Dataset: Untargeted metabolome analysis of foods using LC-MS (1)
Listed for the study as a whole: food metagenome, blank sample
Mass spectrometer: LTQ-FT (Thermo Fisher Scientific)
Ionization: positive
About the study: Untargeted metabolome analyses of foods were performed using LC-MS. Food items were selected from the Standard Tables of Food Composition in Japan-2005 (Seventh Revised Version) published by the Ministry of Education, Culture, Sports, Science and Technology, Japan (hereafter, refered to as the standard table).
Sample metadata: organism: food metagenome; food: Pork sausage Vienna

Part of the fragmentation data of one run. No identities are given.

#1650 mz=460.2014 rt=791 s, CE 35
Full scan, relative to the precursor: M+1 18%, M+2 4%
big peaks, 20-100%: 297.828 324.979 343.165 378.843 442.264 443.204
mid-size peaks, 5-20%: 162.920 280.118 355.422 362.311 406.063 425.137
small peaks, 0-5%: 228.999 289.216 327.170 422.904

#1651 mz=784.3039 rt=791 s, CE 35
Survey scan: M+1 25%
big peaks, 20-100%: 324.966 486.804
mid-size peaks, 5-20%: 288.804 504.481 648.974 766.210
small peaks, 0-5%: 271.036 436.158 666.311

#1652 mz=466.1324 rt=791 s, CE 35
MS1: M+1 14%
big peaks, 20-100%: 310.216 349.003 448.319
mid-size peaks, 5-20%: 213.258 254.228 333.338 449.342
small peaks, 0-5%: 195.161 369.295

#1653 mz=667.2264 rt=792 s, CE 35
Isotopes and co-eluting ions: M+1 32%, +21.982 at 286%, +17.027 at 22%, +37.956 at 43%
big peaks, 20-100%: 649.033 650.150
mid-size peaks, 5-20%: 288.177 325.039 486.785 515.943 538.134 552.712 556.148 592.130 605.929 613.328 623.268 624.094 630.518 631.191 658.524
small peaks, 0-5%: 270.821 356.433 534.474 568.984 585.798

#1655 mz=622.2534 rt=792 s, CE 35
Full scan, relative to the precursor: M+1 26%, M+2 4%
big peaks, 20-100%: 324.927
mid-size peaks, 5-20%: 271.007 288.949 486.960 604.051
small peaks, 0-5%: 460.083

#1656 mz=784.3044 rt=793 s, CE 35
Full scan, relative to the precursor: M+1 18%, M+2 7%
big peaks, 20-100%: 324.909 486.294 486.960
mid-size peaks, 5-20%: 288.818 649.013 666.790
small peaks, 0-5%: 766.252

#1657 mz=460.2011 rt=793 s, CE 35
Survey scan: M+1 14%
big peaks, 20-100%: 297.728 324.899 441.419 442.261
mid-size peaks, 5-20%: 258.879 280.294 289.123 301.754 324.170 331.155 343.055 355.725 362.121 395.322 400.009 424.185 443.376
small peaks, 0-5%: 234.094 347.758 355.052 415.304 427.156

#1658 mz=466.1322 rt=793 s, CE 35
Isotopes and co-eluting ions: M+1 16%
big peaks, 20-100%: 310.205 333.317 348.957 448.312
mid-size peaks, 5-20%: 195.042 254.138 369.410 449.333
small peaks, 0-5%: 213.139 352.187 407.321

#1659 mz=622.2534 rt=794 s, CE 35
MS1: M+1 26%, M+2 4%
big peaks, 20-100%: 325.020 326.025
mid-size peaks, 5-20%: 270.982 288.825 486.526 487.980 604.271 605.274
small peaks, 0-5%: 272.229 487.211 504.761 505.936 524.754 587.264

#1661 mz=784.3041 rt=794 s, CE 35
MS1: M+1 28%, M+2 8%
big peaks, 20-100%: 325.053 486.918
mid-size peaks, 5-20%: 270.926 289.093 324.398 486.206 648.991 666.941 766.314
small peaks, 0-5%: 342.815 648.340

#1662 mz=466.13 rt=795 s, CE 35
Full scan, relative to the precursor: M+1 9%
big peaks, 20-100%: 310.101 333.310 348.950 448.341 449.315
mid-size peaks, 5-20%: 213.120 237.169 254.263 369.342
small peaks, 0-5%: 195.060 351.389 407.216

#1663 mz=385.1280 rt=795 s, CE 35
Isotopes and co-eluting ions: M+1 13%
big peaks, 20-100%: 134.020 135.964 250.035
mid-size peaks, 5-20%: 232.098 253.160
small peaks, 0-5%: 299.157 367.188

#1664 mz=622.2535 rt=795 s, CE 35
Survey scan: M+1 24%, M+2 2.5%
big peaks, 20-100%: 324.934
mid-size peaks, 5-20%: 271.037 288.953 325.996 486.786 604.180
small peaks, 0-5%: 342.668 460.044

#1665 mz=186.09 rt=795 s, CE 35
big peaks, 20-100%: 139.990 158.058 168.071
small peaks, 0-5%: 114.916

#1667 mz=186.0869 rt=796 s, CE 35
big peaks, 20-100%: 139.993 157.979 167.985
small peaks, 0-5%: 114.931 120.043

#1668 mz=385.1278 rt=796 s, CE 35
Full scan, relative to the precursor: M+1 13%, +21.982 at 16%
big peaks, 20-100%: 136.015 250.027
mid-size peaks, 5-20%: 133.928 232.025 253.246
small peaks, 0-5%: 299.282

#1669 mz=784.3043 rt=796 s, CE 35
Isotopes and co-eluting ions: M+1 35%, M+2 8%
big peaks, 20-100%: 325.023 326.003 486.768 487.788
mid-size peaks, 5-20%: 527.254 650.094 687.146 749.104
small peaks, 0-5%: 270.920 437.359 505.005 505.655 536.121 648.562 649.282 667.118 668.148 688.014 766.619

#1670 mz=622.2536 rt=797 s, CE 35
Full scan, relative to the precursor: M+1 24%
big peaks, 20-100%: 324.951 325.933
mid-size peaks, 5-20%: 270.974 288.979 486.764 604.189 605.086
small peaks, 0-5%: 365.185 487.892

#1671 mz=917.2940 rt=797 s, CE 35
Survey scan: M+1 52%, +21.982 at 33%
big peaks, 20-100%: 431.209 456.829 486.831 535.756 593.088 755.112 819.164
mid-size peaks, 5-20%: 295.049 325.234 439.139 461.230 547.948 622.255 633.429 679.218 690.388 711.085 721.473 751.128 881.121
small peaks, 0-5%: 402.892 906.535

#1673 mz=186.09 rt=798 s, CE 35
big peaks, 20-100%: 140.041 158.066 168.043

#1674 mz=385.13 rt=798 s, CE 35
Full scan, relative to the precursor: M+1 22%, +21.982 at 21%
big peaks, 20-100%: 135.954 250.095
mid-size peaks, 5-20%: 133.938 232.027 253.163 299.240 367.258
small peaks, 0-5%: 224.049 341.266

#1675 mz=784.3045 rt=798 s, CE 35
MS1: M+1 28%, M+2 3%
big peaks, 20-100%: 324.971 486.852 487.870
mid-size peaks, 5-20%: 325.952 451.920 527.240 648.937 649.693 666.928 667.539 686.881 747.070 767.350
small peaks, 0-5%: 253.765 281.250 486.132 555.426 613.067 650.325

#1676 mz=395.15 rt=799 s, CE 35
big peaks, 20-100%: 329.191 347.208 359.171 377.144

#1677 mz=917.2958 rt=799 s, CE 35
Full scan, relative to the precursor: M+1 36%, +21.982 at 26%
big peaks, 20-100%: 294.771 325.136 486.832 593.108 618.739 755.395 756.271 881.144 899.116
mid-size peaks, 5-20%: 288.718 457.076 539.562 575.442 623.020 636.270 740.709 754.613 771.506 785.326 789.132 827.293 873.519

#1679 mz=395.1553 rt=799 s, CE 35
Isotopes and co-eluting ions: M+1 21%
big peaks, 20-100%: 329.268 347.133 359.115 377.139

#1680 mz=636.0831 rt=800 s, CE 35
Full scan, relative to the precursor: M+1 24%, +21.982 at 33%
big peaks, 20-100%: 307.026 483.123 501.105 506.219 507.278 617.619 618.280
mid-size peaks, 5-20%: 289.124 330.116 377.161 378.262 387.140 456.177 465.226 473.489 485.038 488.384 517.753 519.228 538.008 600.171
small peaks, 0-5%: 599.438

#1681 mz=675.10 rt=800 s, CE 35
big peaks, 20-100%: 524.206 540.080
mid-size peaks, 5-20%: 330.110 523.429
small peaks, 0-5%: 346.102 527.299 657.075

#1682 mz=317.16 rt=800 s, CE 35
big peaks, 20-100%: 229.149 273.135 281.103 299.029
mid-size peaks, 5-20%: 132.029 192.025 255.235 271.123 307.691
small peaks, 0-5%: 188.865 212.135 218.984 227.161 231.127 237.118 245.173 246.212 276.141

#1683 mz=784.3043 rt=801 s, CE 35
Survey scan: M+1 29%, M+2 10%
big peaks, 20-100%: 324.979 326.015 441.055 486.954 487.821 622.922 660.458 749.408 766.869 767.750 768.580
mid-size peaks, 5-20%: 437.363 478.263 546.500 649.922 658.067 667.443 670.595 686.877 737.586 741.147 750.122

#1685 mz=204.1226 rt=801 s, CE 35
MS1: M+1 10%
big peaks, 20-100%: 84.910 145.007
mid-size peaks, 5-20%: 59.912

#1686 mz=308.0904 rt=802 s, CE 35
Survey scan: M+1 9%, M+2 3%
big peaks, 20-100%: 161.932 178.935
mid-size peaks, 5-20%: 233.010 290.100

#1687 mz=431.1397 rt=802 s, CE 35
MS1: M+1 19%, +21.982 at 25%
big peaks, 20-100%: 136.926
small peaks, 0-5%: 413.341

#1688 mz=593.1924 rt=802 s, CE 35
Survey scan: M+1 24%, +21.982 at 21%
big peaks, 20-100%: 431.017
mid-size peaks, 5-20%: 295.071 298.814 460.462 461.069 557.290 574.419 575.284
small peaks, 0-5%: 347.156 556.326

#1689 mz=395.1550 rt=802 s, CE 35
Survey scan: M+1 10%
big peaks, 20-100%: 247.041 248.120 329.207 347.193 359.169 377.229
mid-size peaks, 5-20%: 320.136 351.276
small peaks, 0-5%: 258.212 335.947 356.949 382.678

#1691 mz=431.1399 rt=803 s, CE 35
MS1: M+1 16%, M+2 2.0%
big peaks, 20-100%: 136.930
small peaks, 0-5%: 413.277

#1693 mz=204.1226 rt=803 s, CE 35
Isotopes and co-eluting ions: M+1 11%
big peaks, 20-100%: 84.938 144.931
small peaks, 0-5%: 59.969

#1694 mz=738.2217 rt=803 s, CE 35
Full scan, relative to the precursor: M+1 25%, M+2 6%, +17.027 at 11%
big peaks, 20-100%: 244.058 309.264 396.217 397.204 441.168 462.163 467.481 509.435 574.617 592.218 621.051 633.395 645.550 700.282 720.660 729.624
mid-size peaks, 5-20%: 474.430 561.947 616.537 641.411 663.220 667.669

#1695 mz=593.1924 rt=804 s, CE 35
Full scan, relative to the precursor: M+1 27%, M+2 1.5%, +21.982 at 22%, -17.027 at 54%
big peaks, 20-100%: 431.038
mid-size peaks, 5-20%: 294.960 298.949 324.992 428.007 456.798 460.143 461.058 526.753 536.665 557.262 584.763
small peaks, 0-5%: 381.342 450.279 459.242 515.719 544.455 555.114 559.016 574.433 575.260

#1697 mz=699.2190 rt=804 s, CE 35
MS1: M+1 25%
big peaks, 20-100%: 430.953
mid-size peaks, 5-20%: 680.411

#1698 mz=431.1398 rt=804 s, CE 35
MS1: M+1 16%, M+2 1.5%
big peaks, 20-100%: 136.994
mid-size peaks, 5-20%: 346.413 412.194 413.210
small peaks, 0-5%: 169.093 246.227 269.133 394.698

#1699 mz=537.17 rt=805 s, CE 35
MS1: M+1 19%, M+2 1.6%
big peaks, 20-100%: 269.008

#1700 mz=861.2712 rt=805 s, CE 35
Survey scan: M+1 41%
big peaks, 20-100%: 499.291 551.552 615.455 732.271 745.464 746.787 763.695 842.589 843.594 849.970 852.075
mid-size peaks, 5-20%: 431.017 550.535 616.565 640.403 728.714 733.412 762.332 784.358 794.588 824.585 834.210

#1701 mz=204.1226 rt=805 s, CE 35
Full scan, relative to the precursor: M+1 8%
big peaks, 20-100%: 84.827 144.912
mid-size peaks, 5-20%: 144.301
small peaks, 0-5%: 59.847

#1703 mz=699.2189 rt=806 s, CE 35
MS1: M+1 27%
big peaks, 20-100%: 431.054
small peaks, 0-5%: 563.153 569.566 680.317

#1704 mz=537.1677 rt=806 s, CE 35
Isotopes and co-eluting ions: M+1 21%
big peaks, 20-100%: 268.966
small peaks, 0-5%: 401.051 404.914

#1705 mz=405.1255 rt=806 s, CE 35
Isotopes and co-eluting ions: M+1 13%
big peaks, 20-100%: 169.871 178.990 196.008 229.976 234.068 258.058 268.198 276.101 288.229 289.239 291.273 307.019 311.172 321.182 344.104 361.287 365.751 369.324 387.213 388.344 395.898
mid-size peaks, 5-20%: 375.465

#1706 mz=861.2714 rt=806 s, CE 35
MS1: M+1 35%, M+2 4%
big peaks, 20-100%: 535.552 550.360 551.394 614.656 714.758 745.475 746.714 763.546 824.771 842.516 843.580
mid-size peaks, 5-20%: 295.291 584.223 615.508 632.547 658.472 685.116 727.626 731.617 733.626 744.497 844.540

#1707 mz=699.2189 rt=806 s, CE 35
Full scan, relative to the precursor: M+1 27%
big peaks, 20-100%: 430.750 525.229 568.441 570.474 571.451 590.099 629.067 649.594 650.929 679.866 681.407 682.301 691.551
mid-size peaks, 5-20%: 470.987 517.735 562.257 580.437 613.612 640.522 647.674 683.628 692.182

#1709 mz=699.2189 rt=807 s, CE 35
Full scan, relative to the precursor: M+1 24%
big peaks, 20-100%: 430.980
mid-size peaks, 5-20%: 680.491

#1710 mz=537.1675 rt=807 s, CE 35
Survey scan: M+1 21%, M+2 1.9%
big peaks, 20-100%: 268.996
small peaks, 0-5%: 400.972

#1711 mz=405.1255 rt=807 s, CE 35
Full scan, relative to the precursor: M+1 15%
big peaks, 20-100%: 137.066 269.007 387.334
mid-size peaks, 5-20%: 276.087 289.261 315.258 360.205 370.087 388.226
small peaks, 0-5%: 273.049 330.159 346.045 346.680 348.759 357.130 359.239 361.414

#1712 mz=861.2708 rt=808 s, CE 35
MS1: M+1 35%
big peaks, 20-100%: 551.450 614.791 732.442 842.604 843.591
mid-size peaks, 5-20%: 431.218 506.382 516.034 532.898 550.420 617.498 618.608 691.482 702.513 731.567 733.427 744.931 745.560 746.406 763.499 773.540 829.752

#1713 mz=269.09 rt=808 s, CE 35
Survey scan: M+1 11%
big peaks, 20-100%: 137.008
mid-size peaks, 5-20%: 251.141

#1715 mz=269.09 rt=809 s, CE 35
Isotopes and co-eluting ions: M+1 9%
big peaks, 20-100%: 136.909
mid-size peaks, 5-20%: 251.096

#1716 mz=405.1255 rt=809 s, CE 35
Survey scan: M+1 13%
big peaks, 20-100%: 191.237 210.254 215.022 240.277 268.792 285.011 289.156 290.170 302.995 339.704 360.740 366.366 368.370 373.051 387.224 390.711
mid-size peaks, 5-20%: 204.228 212.207 249.286 270.332 376.268 388.332

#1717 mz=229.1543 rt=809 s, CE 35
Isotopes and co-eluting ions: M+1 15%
big peaks, 20-100%: 142.009
mid-size peaks, 5-20%: 69.928 169.888
small peaks, 0-5%: 123.999

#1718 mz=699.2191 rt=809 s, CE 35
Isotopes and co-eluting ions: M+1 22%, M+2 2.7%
big peaks, 20-100%: 431.134 681.481 682.318
mid-size peaks, 5-20%: 430.415 517.846 528.440 564.126 568.406 571.669 609.927 620.966 623.610 624.963 627.581 631.719 656.070 672.672 679.484 680.679 683.646 688.537 690.580

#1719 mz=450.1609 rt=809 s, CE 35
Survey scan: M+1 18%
big peaks, 20-100%: 269.113 303.250 373.983 413.820 431.306 432.335 440.410
mid-size peaks, 5-20%: 212.220 227.101 233.253 265.111 320.218 321.194 334.326 343.022 365.391 386.182 404.422 405.486 415.194 422.364 438.480

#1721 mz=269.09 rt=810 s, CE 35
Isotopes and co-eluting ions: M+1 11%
big peaks, 20-100%: 136.902
mid-size peaks, 5-20%: 251.111
small peaks, 0-5%: 182.057

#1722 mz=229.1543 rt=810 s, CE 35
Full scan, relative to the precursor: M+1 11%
big peaks, 20-100%: 141.984
mid-size peaks, 5-20%: 124.023 169.920

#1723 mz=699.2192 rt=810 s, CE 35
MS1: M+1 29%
big peaks, 20-100%: 329.197 540.335 562.570 568.545 585.455 586.484 624.411 625.680 642.838 670.695 681.678 682.386 683.413 684.412 685.529 688.533 690.896
mid-size peaks, 5-20%: 426.324 570.152 644.245 644.982 655.136

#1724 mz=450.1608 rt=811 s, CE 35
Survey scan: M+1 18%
big peaks, 20-100%: 137.056 269.051
mid-size peaks, 5-20%: 335.726 383.125 426.409 431.478 432.248
small peaks, 0-5%: 411.049 439.905 440.913

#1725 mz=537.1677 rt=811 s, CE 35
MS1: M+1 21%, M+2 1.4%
big peaks, 20-100%: 268.960 269.968 510.440 519.306 520.315 528.452
mid-size peaks, 5-20%: 349.253 364.743 401.248 402.134 408.274 409.323 441.464 449.935 460.093 477.716 495.543 507.865 511.123 517.678 529.233
small peaks, 0-5%: 406.227
